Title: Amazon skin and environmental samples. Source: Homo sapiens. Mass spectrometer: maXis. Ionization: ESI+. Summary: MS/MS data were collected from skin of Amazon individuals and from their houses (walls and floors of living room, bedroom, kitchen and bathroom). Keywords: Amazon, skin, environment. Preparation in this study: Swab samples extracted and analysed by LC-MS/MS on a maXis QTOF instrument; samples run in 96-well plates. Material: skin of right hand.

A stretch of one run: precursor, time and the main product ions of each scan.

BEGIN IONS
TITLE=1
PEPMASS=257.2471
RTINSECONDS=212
85.105 451
89.058 407
103.083 488
130.093 400
163.154 592
172.007 422
177.081 584
183.094 400
187.037 437
190.051 474
210.045 503
211.064 451
223.166 459
257.245 999
END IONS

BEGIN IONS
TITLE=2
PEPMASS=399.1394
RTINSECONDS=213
137.080 209
138.066 157
185.112 145
204.077 150
205.133 174
217.087 164
229.778 179
234.150 184
240.148 159
263.090 152
318.060 157
369.129 279
383.198 147
399.137 999
END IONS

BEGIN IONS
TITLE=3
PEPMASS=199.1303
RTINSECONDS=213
101.056 129
130.088 144
137.024 178
139.075 120
144.995 215
151.042 95
156.139 159
177.015 153
180.142 107
182.154 172
183.155 184
186.114 141
191.116 159
199.132 999
END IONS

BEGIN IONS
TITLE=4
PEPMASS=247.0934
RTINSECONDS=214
87.046 458
101.062 572
115.075 489
130.088 999
132.027 656
135.083 541
144.959 583
172.093 448
191.121 500
204.930 416
211.179 458
229.116 458
241.107 479
247.096 905
END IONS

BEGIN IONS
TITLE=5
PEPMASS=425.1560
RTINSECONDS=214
89.064 223
100.053 233
183.067 175
185.063 211
205.133 175
216.061 188
230.110 201
237.074 185
268.164 179
354.092 188
393.100 236
403.695 207
423.234 188
425.160 999
END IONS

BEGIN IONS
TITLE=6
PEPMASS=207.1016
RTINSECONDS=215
85.067 326
133.064 248
145.096 188
151.069 254
161.062 403
163.043 414
174.070 458
175.076 353
176.082 739
177.052 265
178.173 182
192.071 171
195.011 276
207.100 999
END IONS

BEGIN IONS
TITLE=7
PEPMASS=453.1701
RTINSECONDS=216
81.043 154
124.080 124
193.083 159
202.061 137
216.079 146
219.068 142
224.163 128
255.065 115
265.151 120
394.225 130
419.175 115
421.229 122
451.151 265
453.175 999
END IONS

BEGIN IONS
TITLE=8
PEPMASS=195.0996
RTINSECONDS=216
79.996 475
95.078 383
98.986 425
113.066 376
130.972 553
135.125 531
138.141 432
151.969 418
159.119 446
163.078 418
167.072 935
170.976 567
183.108 489
195.103 999
END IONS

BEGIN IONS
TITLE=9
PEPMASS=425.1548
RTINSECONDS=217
120.080 146
127.117 148
155.068 144
184.048 208
205.046 183
209.090 142
211.070 280
240.101 158
254.094 240
263.142 150
393.159 148
423.157 144
423.262 158
425.156 999
END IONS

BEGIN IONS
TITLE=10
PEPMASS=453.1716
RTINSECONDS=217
105.074 141
175.932 159
177.109 214
182.065 179
216.071 294
238.122 157
287.079 177
341.163 197
341.240 164
349.104 148
353.228 144
417.105 144
450.743 144
453.173 999
END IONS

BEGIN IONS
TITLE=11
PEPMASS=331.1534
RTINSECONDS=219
121.066 513
137.060 742
151.076 999
157.062 437
167.094 527
189.088 742
221.091 493
241.088 631
250.142 444
285.111 736
287.031 416
287.128 985
295.063 430
313.145 534
END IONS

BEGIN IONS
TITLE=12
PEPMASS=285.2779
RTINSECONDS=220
85.065 424
89.062 424
103.075 486
141.091 410
143.077 493
149.098 370
151.112 397
153.128 404
168.136 370
209.150 383
227.068 424
229.796 376
237.227 445
285.276 999
END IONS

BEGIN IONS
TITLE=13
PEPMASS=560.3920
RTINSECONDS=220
105.069 121
131.083 94
141.091 101
143.067 105
149.098 92
169.101 105
217.117 90
223.130 105
247.142 105
263.169 100
305.171 92
543.105 103
558.291 90
560.393 999
END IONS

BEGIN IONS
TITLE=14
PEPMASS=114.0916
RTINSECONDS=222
102.647 66
109.528 16
114.091 999
END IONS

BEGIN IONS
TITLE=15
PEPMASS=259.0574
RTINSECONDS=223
86.108 999
97.063 818
145.050 674
171.103 638
181.122 638
186.114 626
187.108 650
212.107 735
218.108 710
225.110 818
225.152 674
235.128 614
236.948 674
243.195 710
END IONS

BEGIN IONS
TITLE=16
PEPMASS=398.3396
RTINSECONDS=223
119.085 74
121.100 72
125.021 79
147.068 79
150.066 76
194.090 85
248.037 90
267.120 69
294.950 75
297.173 77
357.098 71
361.058 71
385.088 70
398.342 999
END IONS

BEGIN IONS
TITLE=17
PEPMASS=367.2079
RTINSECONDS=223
143.096 147
162.064 126
163.073 161
167.040 169
179.182 177
190.067 137
199.142 204
237.110 174
247.123 142
276.206 142
307.160 166
343.072 153
365.195 233
367.209 999
END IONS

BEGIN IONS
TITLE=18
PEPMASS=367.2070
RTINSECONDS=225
99.119 111
123.041 152
127.092 152
153.091 119
161.016 128
179.142 130
202.109 150
224.094 126
305.066 117
319.089 139
348.087 115
365.192 189
365.226 208
367.208 999
END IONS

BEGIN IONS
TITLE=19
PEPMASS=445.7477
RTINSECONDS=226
124.080 174
135.087 156
169.045 171
172.051 181
195.083 156
202.109 186
217.120 181
235.059 166
366.320 214
398.341 186
438.136 176
443.166 234
443.747 184
445.746 999
END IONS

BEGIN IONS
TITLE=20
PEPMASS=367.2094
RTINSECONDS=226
110.076 216
172.095 262
190.089 262
235.036 241
242.990 221
248.146 300
249.087 300
253.044 233
279.134 225
283.071 275
294.138 237
365.188 354
365.220 237
367.209 999
END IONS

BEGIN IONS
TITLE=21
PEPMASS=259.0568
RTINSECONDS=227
123.116 376
125.099 487
159.057 339
180.115 395
190.059 456
202.103 370
222.155 333
223.068 327
223.166 358
235.006 389
237.071 438
239.170 333
257.249 308
259.057 999
END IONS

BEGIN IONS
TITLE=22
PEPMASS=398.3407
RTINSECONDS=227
97.032 94
98.098 99
179.103 91
195.116 93
212.105 123
213.180 101
232.198 91
254.097 99
265.006 106
271.171 90
284.189 160
324.682 114
340.187 91
398.340 999
END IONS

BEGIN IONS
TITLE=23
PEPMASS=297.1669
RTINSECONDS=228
101.102 81
153.101 79
177.166 80
185.096 102
194.061 94
199.074 121
222.054 104
237.076 999
238.080 92
239.234 129
257.248 156
259.129 72
279.152 302
297.166 847
END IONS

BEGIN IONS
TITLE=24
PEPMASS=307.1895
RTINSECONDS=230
98.986 640
125.099 619
131.090 771
165.087 673
187.151 771
188.075 640
201.053 999
201.135 662
247.089 640
263.221 662
289.036 630
289.106 836
290.220 684
291.165 640
END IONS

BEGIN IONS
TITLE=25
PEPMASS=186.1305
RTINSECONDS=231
99.066 458
101.066 445
127.094 706
139.117 197
145.103 999
163.002 121
163.117 318
164.116 235
167.058 248
167.106 395
169.120 331
172.171 382
175.110 369
184.064 115
END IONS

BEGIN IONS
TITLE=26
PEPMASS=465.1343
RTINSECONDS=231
129.063 371
132.103 365
139.077 577
152.101 391
156.094 384
189.112 397
207.022 359
216.075 423
284.182 391
287.018 371
313.179 429
333.089 429
428.745 416
465.135 999
END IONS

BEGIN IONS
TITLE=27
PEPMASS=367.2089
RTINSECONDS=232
117.101 480
141.093 344
176.114 311
180.096 344
197.034 344
201.146 410
233.181 371
243.183 333
250.183 317
288.124 382
305.177 328
329.106 328
346.164 366
367.205 999
END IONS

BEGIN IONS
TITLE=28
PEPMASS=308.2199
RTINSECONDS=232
107.087 152
109.065 109
129.108 120
133.103 125
138.064 143
192.140 150
209.153 118
218.190 165
273.184 143
281.117 138
285.269 163
289.171 118
291.210 129
308.222 999
END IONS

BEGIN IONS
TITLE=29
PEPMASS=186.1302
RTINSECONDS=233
79.019 61
89.038 374
98.988 435
127.094 320
128.095 428
141.127 299
143.963 415
144.995 367
145.101 605
163.116 999
167.109 320
178.122 197
186.130 326
END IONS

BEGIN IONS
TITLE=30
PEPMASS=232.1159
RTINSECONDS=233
87.042 577
88.024 77
99.044 487
109.098 352
124.087 340
126.059 314
131.961 359
171.811 115
172.097 999
172.132 327
174.073 333
187.113 320
196.028 205
END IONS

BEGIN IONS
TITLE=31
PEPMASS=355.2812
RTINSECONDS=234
85.028 307
145.050 395
156.102 297
163.111 338
173.083 312
216.160 359
301.076 375
301.152 312
305.195 510
311.082 343
319.206 364
330.684 302
336.220 297
355.283 999
END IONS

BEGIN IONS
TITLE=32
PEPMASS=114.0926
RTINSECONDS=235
112.031 196
114.091 999
END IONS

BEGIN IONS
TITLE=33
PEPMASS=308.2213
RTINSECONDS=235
84.083 230
112.119 247
141.091 255
193.124 230
196.117 202
205.127 202
237.126 230
245.189 202
273.191 239
279.124 263
286.176 218
289.231 263
306.150 255
308.218 999
END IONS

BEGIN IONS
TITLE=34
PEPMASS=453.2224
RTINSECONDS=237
167.070 441
195.122 427
197.034 372
215.124 331
238.116 455
261.132 847
267.156 386
323.083 999
341.094 489
356.231 338
403.135 358
451.144 331
451.270 331
453.220 606
END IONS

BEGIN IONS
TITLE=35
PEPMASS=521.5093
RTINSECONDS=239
81.035 999
91.058 520
107.083 605
112.063 528
135.092 520
159.118 619
219.134 506
223.892 485
315.183 542
383.203 676
464.042 584
465.950 520
498.522 626
507.522 556
END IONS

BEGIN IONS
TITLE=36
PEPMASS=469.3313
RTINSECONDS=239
95.053 328
133.100 347
162.138 351
173.131 384
201.163 883
217.152 375
219.175 324
261.149 370
283.196 356
295.199 324
355.061 435
429.272 356
451.303 458
469.327 999
END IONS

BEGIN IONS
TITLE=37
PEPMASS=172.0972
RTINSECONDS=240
83.087 300
87.044 235
114.094 339
130.009 289
131.931 229
149.033 218
153.128 306
155.102 257
158.045 371
164.075 317
166.211 197
172.100 999
END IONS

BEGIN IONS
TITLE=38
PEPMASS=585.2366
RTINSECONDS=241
79.057 999
105.070 455
125.061 708
139.077 465
167.107 581
177.094 486
183.108 444
185.124 449
295.158 449
311.170 539
344.211 465
430.257 449
482.273 497
492.292 587
END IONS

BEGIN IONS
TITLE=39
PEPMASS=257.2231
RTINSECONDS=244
91.060 466
103.075 390
107.091 466
117.095 346
143.070 398
145.105 413
194.196 533
204.143 368
212.198 398
224.157 398
228.082 473
240.194 999
242.133 428
257.224 856
END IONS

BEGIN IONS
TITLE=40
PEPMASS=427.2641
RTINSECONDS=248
103.034 214
125.099 310
134.029 165
225.113 169
277.006 218
279.121 214
324.213 214
353.243 246
406.244 193
413.092 197
425.167 181
425.253 379
425.282 250
427.268 999
END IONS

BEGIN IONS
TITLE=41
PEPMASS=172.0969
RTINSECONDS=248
87.043 390
114.092 284
127.108 296
130.004 142
131.934 301
132.005 343
133.092 260
172.099 999
END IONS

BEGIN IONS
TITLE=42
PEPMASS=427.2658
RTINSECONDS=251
94.046 316
100.077 322
174.057 412
189.049 258
203.111 419
234.099 599
255.138 284
267.156 335
277.119 354
323.086 522
333.165 425
383.179 309
407.290 387
427.264 999
END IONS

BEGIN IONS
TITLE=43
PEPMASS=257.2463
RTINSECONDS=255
104.084 999
121.100 431
173.790 103
181.122 930
239.163 878
239.191 362
END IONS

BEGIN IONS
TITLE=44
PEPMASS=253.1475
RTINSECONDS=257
172.097 999
193.094 362
193.116 379
194.074 276
219.119 95
219.178 164
235.166 422
237.147 396
253.144 508
END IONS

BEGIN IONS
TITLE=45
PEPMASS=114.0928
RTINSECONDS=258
113.967 125
114.092 999
114.110 133
END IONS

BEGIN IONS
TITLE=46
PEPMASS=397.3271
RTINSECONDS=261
143.096 769
159.077 459
165.059 769
168.120 562
202.100 826
219.096 505
229.122 608
323.222 562
324.051 792
338.239 712
341.134 620
378.164 608
381.158 666
397.328 999
END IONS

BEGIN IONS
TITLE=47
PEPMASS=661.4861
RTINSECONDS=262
105.068 366
108.056 226
131.089 348
149.101 268
157.100 265
173.116 293
195.139 649
213.148 409
214.156 315
277.220 642
295.226 999
313.238 261
331.190 242
536.652 240
END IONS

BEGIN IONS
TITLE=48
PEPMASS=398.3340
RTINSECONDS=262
106.030 388
123.079 493
179.079 243
193.083 289
194.089 355
202.109 296
233.050 210
249.149 322
363.164 335
376.206 296
380.293 256
381.174 263
396.327 717
398.337 999
END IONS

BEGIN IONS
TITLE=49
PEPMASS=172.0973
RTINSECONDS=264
119.087 999
120.840 462
137.103 686
150.012 939
155.102 835
END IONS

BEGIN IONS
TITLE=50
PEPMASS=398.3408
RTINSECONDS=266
151.039 204
189.046 160
194.093 166
209.116 228
237.224 139
292.068 145
298.168 176
312.265 185
332.103 179
336.111 170
339.121 99
383.233 166
396.125 163
398.342 999
END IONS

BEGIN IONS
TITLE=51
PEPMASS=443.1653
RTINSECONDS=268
89.034 460
147.059 556
195.083 669
205.062 330
216.069 426
231.076 330
231.106 330
245.043 365
263.083 278
345.798 156
413.161 565
427.252 391
443.165 999
END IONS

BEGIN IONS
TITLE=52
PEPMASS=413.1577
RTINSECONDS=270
125.094 271
135.085 240
167.070 204
207.025 244
216.073 195
227.125 195
229.079 200
232.177 204
233.226 222
235.055 195
378.106 284
381.694 258
411.130 231
413.153 999
END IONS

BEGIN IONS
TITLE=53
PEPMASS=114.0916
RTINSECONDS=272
87.044 218
114.093 999
END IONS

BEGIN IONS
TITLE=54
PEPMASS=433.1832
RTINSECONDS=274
95.086 256
120.019 272
166.060 398
181.086 999
182.090 544
195.108 277
209.080 324
225.130 434
226.119 314
307.209 382
430.261 340
430.731 272
431.223 288
431.297 261
END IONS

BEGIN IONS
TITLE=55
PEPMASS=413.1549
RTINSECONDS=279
181.088 581
203.074 373
216.072 418
217.047 373
239.129 358
260.077 574
262.990 410
273.106 358
311.215 373
350.282 410
377.267 410
393.222 388
411.135 641
413.156 999
END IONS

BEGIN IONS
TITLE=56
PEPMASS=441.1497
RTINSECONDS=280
133.064 98
201.055 186
216.074 390
235.131 84
247.164 89
267.165 95
340.239 95
388.725 105
392.135 95
402.972 114
425.253 98
439.229 93
439.314 95
441.151 999
END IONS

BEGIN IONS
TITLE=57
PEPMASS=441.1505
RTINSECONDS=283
155.110 187
171.114 166
187.040 133
191.075 156
216.076 185
218.082 177
239.151 133
254.094 161
317.146 164
404.970 151
422.343 140
438.290 177
439.208 133
441.150 999
END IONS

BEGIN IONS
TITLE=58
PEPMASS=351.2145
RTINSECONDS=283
120.041 200
151.103 165
152.082 145
152.106 182
159.124 75
191.121 38
220.027 70
228.139 93
239.095 104
245.217 81
305.046 113
336.220 153
349.108 151
351.212 999
END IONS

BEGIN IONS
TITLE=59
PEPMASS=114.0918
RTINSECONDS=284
94.503 130
114.092 999
END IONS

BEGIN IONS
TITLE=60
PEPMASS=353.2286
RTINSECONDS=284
125.103 155
126.066 183
131.088 169
145.110 115
156.072 177
172.090 121
213.076 113
275.113 98
278.885 169
291.101 127
331.024 138
335.213 149
351.207 222
353.228 999
END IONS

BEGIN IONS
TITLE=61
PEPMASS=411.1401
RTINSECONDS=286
167.073 433
168.092 306
209.110 406
216.082 999
223.068 393
247.170 353
344.118 360
347.179 306
352.171 333
365.134 353
368.145 346
371.176 340
388.220 320
411.135 646
END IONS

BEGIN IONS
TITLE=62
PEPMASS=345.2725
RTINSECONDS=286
121.069 187
167.150 190
179.071 166
193.116 178
211.113 187
226.216 999
231.185 193
255.144 175
280.112 187
285.115 175
300.088 199
311.217 220
321.177 205
345.275 282
END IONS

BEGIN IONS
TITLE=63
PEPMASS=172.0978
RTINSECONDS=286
105.070 385
113.939 350
116.105 385
131.931 285
135.118 157
155.105 314
172.098 999
END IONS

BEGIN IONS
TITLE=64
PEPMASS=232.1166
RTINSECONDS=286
172.099 999
172.122 448
173.096 173
185.136 433
208.039 503
END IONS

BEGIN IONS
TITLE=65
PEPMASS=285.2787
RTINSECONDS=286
87.049 662
128.074 797
183.164 581
187.103 608
207.031 675
207.062 688
213.169 999
219.016 783
240.232 635
241.138 648
245.062 702
251.193 729
256.088 770
268.223 756
END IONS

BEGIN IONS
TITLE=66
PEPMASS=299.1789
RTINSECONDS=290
84.045 699
99.048 671
141.131 600
199.074 642
217.184 685
220.162 757
235.085 999
247.079 614
248.137 942
250.107 785
257.235 657
270.170 971
284.152 671
297.241 914
END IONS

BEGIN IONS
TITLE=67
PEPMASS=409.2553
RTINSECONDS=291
101.058 249
117.069 287
122.100 219
161.013 223
188.148 223
203.054 300
223.063 244
309.087 291
341.248 223
367.180 296
407.236 412
407.260 497
407.294 287
409.256 999
END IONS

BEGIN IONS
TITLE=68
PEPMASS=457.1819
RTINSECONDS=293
125.099 61
156.075 55
177.100 69
216.074 339
245.077 74
247.073 53
266.195 51
271.066 52
293.119 65
331.216 47
367.192 54
400.167 63
434.171 51
457.183 999
END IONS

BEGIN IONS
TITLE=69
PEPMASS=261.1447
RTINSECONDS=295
151.071 809
191.944 920
193.091 809
195.060 365
216.075 999
219.213 571
237.089 285
243.130 650
252.146 951
259.280 666
END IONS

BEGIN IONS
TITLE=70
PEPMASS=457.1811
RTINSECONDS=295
171.119 33
178.053 28
181.088 35
189.063 31
216.076 334
217.080 61
231.063 30
232.119 28
233.073 36
237.162 28
381.251 42
420.233 39
442.315 29
457.183 999
END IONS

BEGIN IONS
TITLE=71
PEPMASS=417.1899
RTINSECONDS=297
149.018 151
156.114 180
178.062 192
179.070 149
193.085 999
194.090 300
195.103 199
209.083 402
223.104 168
258.125 170
267.022 175
332.657 204
376.206 170
399.201 160
END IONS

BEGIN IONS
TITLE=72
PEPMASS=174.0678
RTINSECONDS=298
104.017 729
109.011 878
112.003 729
118.039 945
128.033 770
135.046 918
136.025 972
137.037 878
146.041 945
151.976 972
155.042 864
155.108 742
163.060 837
164.055 999
END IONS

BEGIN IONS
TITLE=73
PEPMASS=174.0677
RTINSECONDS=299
127.025 281
128.033 296
133.043 238
136.027 364
139.037 296
145.031 252
145.050 234
146.041 627
149.947 256
155.049 999
163.034 289
163.063 234
164.051 234
172.057 252
END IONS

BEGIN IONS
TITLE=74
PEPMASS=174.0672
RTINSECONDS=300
112.073 478
116.082 485
127.025 818
132.001 449
136.030 536
146.042 927
155.045 854
161.940 608
162.067 449
163.065 558
164.054 999
165.067 514
166.085 572
172.060 789
END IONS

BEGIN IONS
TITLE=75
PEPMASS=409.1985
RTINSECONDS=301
121.101 144
193.089 109
201.085 323
219.057 102
230.185 102
231.099 999
232.103 115
249.124 142
291.192 124
297.204 100
370.685 118
375.297 161
391.194 106
407.252 145
END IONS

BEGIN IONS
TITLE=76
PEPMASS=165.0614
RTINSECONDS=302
118.020 491
122.066 540
124.091 483
131.051 434
131.070 369
133.064 344
134.059 475
139.030 516
145.033 287
149.076 491
151.049 581
155.045 442
160.053 557
163.056 999
END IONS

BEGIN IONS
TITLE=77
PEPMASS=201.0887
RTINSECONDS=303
105.042 414
109.106 370
155.105 185
158.979 370
159.968 266
170.062 674
173.122 274
182.970 444
201.086 999
END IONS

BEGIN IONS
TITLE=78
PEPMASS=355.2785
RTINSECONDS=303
95.084 167
124.115 213
137.105 270
154.123 170
181.045 197
193.075 246
205.164 170
226.182 167
245.071 173
285.222 179
315.081 176
353.233 282
353.314 185
355.282 999
END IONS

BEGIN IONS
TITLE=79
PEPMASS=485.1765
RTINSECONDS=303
157.099 470
189.136 463
216.079 485
221.077 550
222.119 456
227.128 528
255.109 463
280.095 507
297.029 478
328.068 702
333.180 608
371.114 536
423.102 449
485.181 999
END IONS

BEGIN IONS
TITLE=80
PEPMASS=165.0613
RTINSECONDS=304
84.960 765
114.979 567
115.052 579
118.056 530
124.082 801
124.118 999
136.025 925
145.050 481
155.048 789
END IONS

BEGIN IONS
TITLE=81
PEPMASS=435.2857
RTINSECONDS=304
109.067 430
193.094 401
209.118 999
222.104 389
226.104 360
226.143 412
231.099 395
237.219 430
255.231 418
337.154 389
376.707 378
425.281 372
433.069 401
435.284 500
END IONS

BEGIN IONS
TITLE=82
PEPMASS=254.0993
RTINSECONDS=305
97.104 150
109.104 181
151.147 150
172.097 999
186.116 166
194.086 161
199.124 128
207.059 128
209.090 206
212.006 184
216.055 125
224.091 143
252.243 125
254.100 824
END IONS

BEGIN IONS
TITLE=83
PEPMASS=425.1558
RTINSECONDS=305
83.085 196
109.098 181
149.130 161
216.076 639
229.085 170
235.033 161
243.130 166
263.151 184
268.116 199
300.059 166
331.226 170
350.170 170
377.128 158
425.156 999
END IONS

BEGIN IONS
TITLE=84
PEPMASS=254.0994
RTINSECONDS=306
97.071 287
139.112 220
150.063 336
152.904 273
163.081 260
172.098 882
173.101 264
186.111 237
191.077 363
210.085 260
213.006 260
215.059 242
244.095 287
254.097 999
END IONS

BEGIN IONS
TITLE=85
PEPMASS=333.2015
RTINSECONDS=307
113.132 222
124.034 389
137.063 225
160.106 229
193.979 233
257.148 229
289.100 218
293.238 276
296.053 356
297.180 243
313.207 236
331.192 429
331.283 251
333.202 999
END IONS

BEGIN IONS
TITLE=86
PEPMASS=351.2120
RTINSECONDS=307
87.044 190
160.995 197
209.121 194
217.081 207
249.121 200
251.042 214
273.023 180
290.148 217
298.267 207
307.226 174
309.027 177
311.040 190
329.128 210
351.214 999
END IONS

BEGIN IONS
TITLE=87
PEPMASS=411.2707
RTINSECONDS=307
136.057 165
174.149 168
196.053 174
219.063 171
231.097 216
232.105 189
233.126 201
258.048 189
279.185 198
311.152 174
369.236 174
375.316 309
377.317 165
411.272 999
END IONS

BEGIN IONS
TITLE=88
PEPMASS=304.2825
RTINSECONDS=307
94.069 304
109.069 233
113.058 294
122.084 340
131.056 238
203.065 502
223.104 314
226.993 264
245.052 304
246.193 249
271.223 289
285.168 223
295.175 249
304.285 999
END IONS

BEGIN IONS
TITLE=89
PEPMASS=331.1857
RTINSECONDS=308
156.109 410
157.122 392
162.097 428
176.988 440
191.143 315
236.181 440
243.108 363
247.089 422
270.281 482
279.242 392
283.104 363
293.214 315
307.889 315
331.186 999
END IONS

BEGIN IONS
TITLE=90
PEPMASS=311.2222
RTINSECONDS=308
125.061 558
131.081 478
150.061 558
165.166 456
171.098 674
189.112 702
202.103 507
202.140 471
211.061 514
213.163 500
275.198 666
295.185 601
295.221 659
311.218 999
END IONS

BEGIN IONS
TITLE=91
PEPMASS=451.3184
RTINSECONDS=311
141.074 187
175.145 216
185.133 240
187.149 269
189.162 197
201.166 245
205.157 247
213.161 228
239.179 245
241.194 238
405.313 238
407.327 467
433.311 173
451.322 999
END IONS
